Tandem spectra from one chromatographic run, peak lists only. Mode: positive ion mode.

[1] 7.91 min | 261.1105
M/Z  Abund
261.110  100.00
207.129  9.09
219.142  6.40
197.829  5.99
137.145  2.48

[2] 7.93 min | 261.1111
M/Z  Abund
261.110  100.00
201.136  13.89
161.089  13.67
183.089  13.67
207.129  13.21
225.153  11.85
236.826  11.16
167.103  8.20
225.043  8.20
151.111  7.97
234.160  4.10
97.062  3.64

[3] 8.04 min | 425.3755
M/Z  Abund
425.371  100.00
423.359  54.98
408.368  53.71
180.991  49.51
123.117  39.87
163.152  37.94
243.213  36.33
409.340  36.33
215.184  35.06
302.255  31.84
407.367  29.59
313.247  26.68
200.002  25.39
273.228  23.79
175.146  22.83
405.374  22.83
107.084  22.51
229.191  22.51
227.171  22.19
325.278  22.19
162.977  21.86
418.320  21.86

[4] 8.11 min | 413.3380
M/Z  Abund
135.118  100.00
413.337  92.64
411.318  77.86
213.159  75.00
95.083  73.90
411.358  71.59
275.272  59.12
110.106  38.65
369.298  36.95
127.145  36.37
271.156  36.37
255.212  35.80
264.261  35.80
227.190  35.25
107.103  34.09
137.059  33.54
159.114  33.54
81.068  32.39
261.766  30.69
219.177  29.56
193.195  28.98
215.135  28.98

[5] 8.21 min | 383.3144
M/Z  Abund
383.311  100.00
87.047  99.20
119.085  62.81
123.118  58.68
146.103  58.68
147.120  56.19
93.066  54.56
127.111  52.89
185.135  52.89
201.162  52.06
85.099  51.23
381.100  50.43
220.982  49.60
109.097  46.28
381.311  46.28
128.102  45.44
189.166  45.44
203.137  45.44
243.222  44.64
251.178  44.64
135.116  43.81
273.982  43.81

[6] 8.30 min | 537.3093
M/Z  Abund
537.307  100.00
309.278  17.86
133.088  17.55
310.283  11.00
534.440  10.60
535.379  8.48
500.337  8.37
143.106  7.57
324.241  7.57
235.142  7.26
240.156  6.36
282.163  6.36
535.460  6.36
127.109  6.26
459.269  6.16
325.196  6.05
521.757  5.85
101.058  5.75
130.096  5.75
207.100  5.75
498.125  5.55
529.726  5.55

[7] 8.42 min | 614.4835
M/Z  Abund
614.481  100.00
261.133  31.47
612.466  31.18
133.083  26.12
209.156  23.32
300.295  23.32
611.526  23.32
596.520  21.63
599.448  21.35
91.051  21.07
156.061  21.07
415.250  20.51
423.363  20.51
317.710  19.67
187.104  19.38
576.474  19.38
129.019  19.10
309.192  19.10
469.392  19.10
97.038  18.82
101.060  18.54
221.144  18.26

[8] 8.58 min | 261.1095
M/Z  Abund
261.109  100.00
236.294  19.56
168.110  19.24
209.162  19.24
207.134  18.62
244.159  15.77
225.147  15.14
228.107  13.56
210.161  11.36
227.171  11.04
227.132  5.99

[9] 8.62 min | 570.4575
M/Z  Abund
570.455  100.00
553.435  37.67
133.085  36.50
371.232  25.83
307.244  22.03
221.136  18.01
500.850  17.77
554.427  17.77
89.060  17.54
169.106  17.54
311.712  16.82
434.236  16.59
315.165  15.88
357.237  15.88
480.473  15.64
553.526  15.64
187.957  15.41
279.193  15.41
105.035  15.16
124.053  15.16
116.119  14.70
117.094  14.70

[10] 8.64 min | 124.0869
M/Z  Abund
124.087  100.00
98.899  4.22

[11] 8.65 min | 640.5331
M/Z  Abund
640.534  100.00
337.106  27.98
133.083  21.07
177.110  18.91
623.510  17.32
624.511  15.86
423.364  14.95
638.515  14.95
638.445  14.83
637.439  14.16
171.136  12.79
412.366  12.34
221.136  11.78
637.359  11.44
209.076  11.32
195.122  10.30
631.971  9.06
109.105  8.83
338.097  8.83
117.092  8.72
133.106  8.72
297.176  8.72

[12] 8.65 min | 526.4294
M/Z  Abund
526.431  100.00
509.406  48.56
209.115  42.33
511.401  36.60
493.389  28.96
177.115  28.47
512.398  27.76
327.193  27.51
228.130  24.65
175.130  23.93
510.411  21.29
225.159  18.90
157.123  17.47
127.153  17.22
453.270  17.22
137.103  16.98
273.147  16.98
438.292  16.27
117.092  15.78
149.097  15.78
219.136  15.78
227.237  15.55

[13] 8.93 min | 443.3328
M/Z  Abund
443.334  100.00
441.301  13.88
101.068  8.72
389.173  7.87
277.051  7.53
424.359  7.28
425.353  6.43
343.172  6.35
267.097  6.01
399.374  5.84
102.066  5.75
179.063  5.67
180.995  5.67
219.215  5.50
261.108  5.41
267.155  5.41
117.076  5.16
132.074  5.16
409.347  4.99
333.102  4.91
408.282  4.91
297.259  4.82

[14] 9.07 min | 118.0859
M/Z  Abund
118.087  100.00
114.960  14.78

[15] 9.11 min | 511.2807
M/Z  Abund
142.937  100.00
365.135  29.17
511.274  24.19
143.939  18.43
509.431  14.59
160.949  12.50
271.206  11.86
109.107  10.58
495.390  10.25
111.086  9.94
210.149  9.78
254.250  9.78
99.081  9.61
438.287  9.61
505.860  9.45
123.090  9.30
206.188  9.30
450.262  8.97
493.478  8.81
190.978  8.50
195.126  8.50
327.207  8.50

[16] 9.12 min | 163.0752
M/Z  Abund
163.078  100.00
105.034  37.72
148.092  29.25
158.972  25.85
129.125  25.00
124.086  22.46
75.942  19.91
117.961  16.53
103.048  13.98
143.836  11.02

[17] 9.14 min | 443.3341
M/Z  Abund
443.334  100.00
441.324  11.04
315.097  9.32
219.209  6.97
132.104  6.52
334.111  6.06
233.054  5.70
259.241  5.52
179.066  5.43
400.284  5.43
142.939  5.34
341.201  5.34
390.274  5.34
313.355  5.25
228.167  5.16
233.089  5.16
400.372  5.16
145.083  5.07
208.005  5.07
147.971  4.98
426.170  4.89
275.194  4.80

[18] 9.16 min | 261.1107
M/Z  Abund
261.109  100.00
161.107  13.88
123.083  10.41
120.078  10.25
205.136  9.42
225.150  9.42
231.851  9.26
163.104  9.09
197.150  8.92
123.114  8.76
200.092  8.43
211.859  7.93
219.107  7.28
124.093  6.28
190.245  5.62
169.085  5.29
202.141  5.29
243.114  4.79
216.148  4.13

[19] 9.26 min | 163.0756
M/Z  Abund
163.077  100.00
105.034  86.33
136.069  19.47
106.034  5.79

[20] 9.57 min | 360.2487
M/Z  Abund
163.107  100.00
105.053  27.00
164.110  11.71
163.136  6.57
106.059  4.01
343.218  3.16
82.936  2.29
149.093  2.22
90.858  2.18
91.069  2.15
142.928  2.11
158.993  2.11

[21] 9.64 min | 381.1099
M/Z  Abund
165.131  100.00
345.190  85.89
312.043  84.62
264.236  83.35
363.301  83.35
255.145  82.03
137.099  79.49
199.140  76.90
189.082  70.51
333.197  69.24
81.070  64.11
321.124  64.11
120.990  62.84
279.196  61.52
337.222  61.52
379.159  61.52
158.967  60.25
319.206  60.25
335.953  60.25
254.159  51.27
307.113  51.27
225.070  44.87

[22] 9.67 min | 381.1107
M/Z  Abund
198.100  100.00
145.083  86.93
211.167  81.13
243.948  81.13
337.179  81.13
377.168  81.13
226.943  79.69
163.098  78.26
365.295  78.26
262.169  76.77
363.341  76.77
367.262  66.67
115.960  63.75
340.144  60.87
175.130  59.39
282.316  59.39
343.283  59.39
379.143  59.39
307.204  57.95
184.974  55.08
379.286  55.08
293.167  52.16

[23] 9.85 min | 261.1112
M/Z  Abund
261.111  100.00
127.054  15.88
155.111  12.22
192.041  11.17
158.970  10.99
207.138  9.60
221.086  9.60
124.096  9.25
129.845  9.25
107.085  8.90
229.109  8.55
210.877  8.20
161.102  6.98
175.073  6.11
176.061  6.11
258.840  4.71
258.926  4.19
216.137  2.79
165.101  2.27

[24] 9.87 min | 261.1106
M/Z  Abund
261.111  100.00
185.963  15.41
123.941  11.50
183.117  11.28
218.143  10.85
207.144  9.98
244.123  9.76
227.133  8.68
220.106  8.46
167.065  7.81
197.039  6.73
219.054  6.29
187.111  5.21
111.112  2.39
179.956  1.30

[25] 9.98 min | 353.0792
M/Z  Abund
353.080  100.00
230.143  22.41
351.218  21.02
127.060  13.83
167.924  11.91
295.042  11.56
295.897  11.38
168.918  11.21
300.813  11.04
287.066  10.86
148.090  10.68
263.942  10.51
300.917  10.33
328.760  9.99
210.943  9.45
228.952  9.45
184.888  9.28
250.942  9.11
331.222  9.11
350.045  9.11
224.939  8.93
181.166  8.40

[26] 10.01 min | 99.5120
M/Z  Abund
87.004  100.00
88.004  83.64
88.021  34.62
82.016  32.20
97.017  31.25
81.906  24.04

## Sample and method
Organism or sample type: Homo sapiens
MS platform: maXis
Preparation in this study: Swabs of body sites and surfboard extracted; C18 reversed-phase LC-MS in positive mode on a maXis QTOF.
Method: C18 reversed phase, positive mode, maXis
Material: skin swab: Eye
Dataset: Surferbiome Ireland
Keywords: surfer, american gut
